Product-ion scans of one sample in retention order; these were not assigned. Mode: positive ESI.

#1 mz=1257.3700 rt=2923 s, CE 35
productMz = np.array([402.364,641.352,809.121,869.753,958.208,1107.525,1114.391,1213.130,1228.563,1238.388,1239.633,1244.503])
intensity = np.array([14,12,28,99,50,31,49,47,49,100,85,29])

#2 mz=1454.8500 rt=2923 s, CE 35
productMz = np.array([535.876,970.220,973.242,1064.997,1078.815,1096.581,1193.484,1292.554,1341.962,1445.446])
intensity = np.array([29,38,33,32,21,23,57,55,15,100])

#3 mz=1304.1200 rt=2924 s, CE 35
productMz = np.array([392.452,537.113,551.590,598.469,738.969,740.839,772.774,837.050,853.659,866.562,989.823,1006.560,1033.102,1066.411,1088.622,1091.333,1138.747,1152.745,1203.834,1207.267,1223.920,1227.518,1258.787,1270.569,1276.514,1284.225,1285.743,1288.800])
intensity = np.array([12,10,34,23,9,28,15,14,100,21,8,14,26,17,10,9,16,18,16,22,28,10,12,13,17,17,26,19])

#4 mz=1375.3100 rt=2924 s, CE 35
productMz = np.array([528.135,710.516,712.507,725.149,888.482,958.056,1017.341,1050.654,1125.042,1154.785,1198.683,1227.947,1246.828,1249.625,1303.152,1318.905,1320.273,1357.762])
intensity = np.array([8,51,40,9,12,10,47,12,52,31,59,10,8,50,36,43,100,10])

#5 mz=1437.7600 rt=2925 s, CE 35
productMz = np.array([581.592,648.811,804.860,1107.906,1120.183,1193.999,1212.351,1333.605,1364.625,1367.624,1373.186,1376.745,1409.988,1420.309])
intensity = np.array([8,6,9,14,20,23,11,4,10,12,78,6,46,100])

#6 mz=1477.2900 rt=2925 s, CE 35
productMz = np.array([452.198,752.553,770.385,835.807,1011.621,1274.806,1291.573,1347.378,1355.516,1428.635])
intensity = np.array([31,70,24,41,17,31,57,42,48,100])

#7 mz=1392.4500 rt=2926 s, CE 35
productMz = np.array([624.617,753.575,770.623,833.596,909.001,1078.004,1132.512,1292.555,1308.833,1352.640,1374.706])
intensity = np.array([36,17,25,23,13,29,25,25,100,26,19])

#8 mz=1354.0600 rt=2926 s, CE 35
productMz = np.array([454.556,654.125,697.234,823.930,1012.021,1112.742,1205.709,1220.858])
intensity = np.array([21,32,28,100,32,52,33,74])

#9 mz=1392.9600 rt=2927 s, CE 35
productMz = np.array([630.404,937.677,948.999,954.289,992.639,1136.968,1309.657,1348.741,1366.866,1375.209,1376.040,1378.656,1380.322])
intensity = np.array([18,27,20,10,13,18,24,7,27,19,16,28,100])

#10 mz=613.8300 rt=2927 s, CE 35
productMz = np.array([313.049,315.670,452.143,469.099,486.111,487.361,500.493,531.173,543.527,595.127,596.739])
intensity = np.array([22,41,17,50,10,9,12,28,47,29,100])

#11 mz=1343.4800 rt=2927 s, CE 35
productMz = np.array([795.166,942.554,976.339,1115.628,1116.508,1193.671,1204.633,1209.577,1256.408,1287.377,1314.713,1315.705])
intensity = np.array([71,46,13,11,39,30,100,11,45,42,27,42])

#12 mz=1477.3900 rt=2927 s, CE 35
productMz = np.array([543.977,619.155,649.296,680.115,771.100,1012.636,1026.483,1355.349,1355.966,1360.892,1406.064,1459.693,1462.679])
intensity = np.array([35,90,45,45,23,50,78,49,100,73,53,64,18])

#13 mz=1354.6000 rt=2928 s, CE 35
productMz = np.array([474.263,594.377,642.265,648.157,784.335,940.561,1129.543,1160.733,1222.244,1225.059,1309.518,1336.918,1342.088])
intensity = np.array([12,68,20,86,56,34,21,10,15,100,36,25,64])

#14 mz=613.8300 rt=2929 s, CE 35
productMz = np.array([257.176,482.139,486.307,499.388,500.112,507.333,555.546,568.111,578.373,595.398,597.398])
intensity = np.array([44,100,80,48,73,46,28,77,69,87,22])

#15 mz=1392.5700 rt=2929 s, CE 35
productMz = np.array([607.198,839.170,1038.509,1280.120])
intensity = np.array([100,69,67,72])

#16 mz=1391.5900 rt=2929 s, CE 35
productMz = np.array([476.274,891.613,1126.698,1149.646,1163.340,1169.147,1347.740,1373.273])
intensity = np.array([52,35,22,68,53,100,49,29])

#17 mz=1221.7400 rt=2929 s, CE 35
productMz = np.array([550.890,552.223,637.590,681.386,853.517,856.090,871.778,878.108,978.251,979.136,990.163,997.444,1000.366,1011.006,1018.564,1021.654,1066.038,1081.894,1090.004,1126.928,1150.877,1162.131,1171.200,1176.022,1176.736,1180.043,1193.248,1203.172])
intensity = np.array([11,8,11,50,6,8,9,14,10,10,38,24,30,22,8,13,35,31,75,24,34,34,29,55,100,10,21,20])

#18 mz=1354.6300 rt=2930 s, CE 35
productMz = np.array([710.846,867.456,989.972,1075.645,1139.710,1155.740,1223.914,1262.220,1323.507])
intensity = np.array([22,20,17,20,12,22,100,13,47])

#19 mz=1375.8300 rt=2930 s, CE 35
productMz = np.array([701.658,839.197,919.616,1023.291,1131.844,1313.819,1358.021])
intensity = np.array([47,82,50,100,36,32,100])

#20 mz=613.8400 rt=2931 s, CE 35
productMz = np.array([205.153,363.676,397.884,399.869,414.384,416.498,458.501,478.972,570.406])
intensity = np.array([16,27,36,27,14,100,14,17,38])

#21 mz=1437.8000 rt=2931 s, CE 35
productMz = np.array([526.780,756.116,833.876,898.037,1392.899,1403.608,1410.666])
intensity = np.array([10,7,4,7,12,6,100])

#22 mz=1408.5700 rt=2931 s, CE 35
productMz = np.array([475.298,653.620,685.416,808.719,828.464,1021.839,1043.940,1120.767,1205.667,1229.200,1252.156,1260.165,1279.344,1390.743])
intensity = np.array([31,61,17,62,25,19,20,20,18,100,65,66,91,19])

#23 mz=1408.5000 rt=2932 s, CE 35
productMz = np.array([421.381,727.950,985.510,1163.405,1182.502])
intensity = np.array([70,10,100,16,75])

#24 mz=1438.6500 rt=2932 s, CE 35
productMz = np.array([468.510,697.607,746.542,1036.900,1066.365,1149.392,1355.938,1421.127])
intensity = np.array([100,24,14,54,26,61,24,15])

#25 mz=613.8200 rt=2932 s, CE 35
productMz = np.array([354.294,360.294,473.184,481.551,581.550,594.216,595.797,597.334])
intensity = np.array([62,8,8,13,30,79,24,100])

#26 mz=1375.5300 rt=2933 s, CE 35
productMz = np.array([534.621,617.051,777.466,806.597,908.959,1012.423,1018.234,1041.839,1116.486,1229.046,1282.119,1339.865,1357.222])
intensity = np.array([50,100,26,21,71,73,80,43,29,28,70,51,54])

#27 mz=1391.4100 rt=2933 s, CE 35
productMz = np.array([804.339,1315.379])
intensity = np.array([55,100])

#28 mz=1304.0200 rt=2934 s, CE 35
productMz = np.array([523.785,598.565,610.266,645.240,705.023,708.581,823.110,852.006,857.368,873.271,875.937,899.283,911.758,944.144,952.430,1008.479,1021.756,1022.832,1038.315,1053.179,1066.399,1092.346,1115.599,1180.775,1181.836,1189.684,1277.729,1286.087])
intensity = np.array([39,17,39,19,39,56,13,58,18,65,46,92,48,86,68,11,10,15,87,74,24,17,64,77,23,17,100,49])

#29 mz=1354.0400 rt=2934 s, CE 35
productMz = np.array([401.836,449.465,696.502,864.526,917.326,1169.863,1228.952,1240.215,1240.817,1336.817])
intensity = np.array([10,66,12,100,53,52,94,30,27,72])

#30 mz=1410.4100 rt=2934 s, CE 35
productMz = np.array([378.017,470.368,545.693,712.530,866.997,961.898,1100.400,1335.815,1365.346,1372.922])
intensity = np.array([87,100,33,46,19,39,15,61,84,86])

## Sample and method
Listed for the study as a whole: food metagenome, blank sample
Instrument: LTQ-FT (Thermo Fisher Scientific)
Sample: organism: food metagenome; food: Bread
Study: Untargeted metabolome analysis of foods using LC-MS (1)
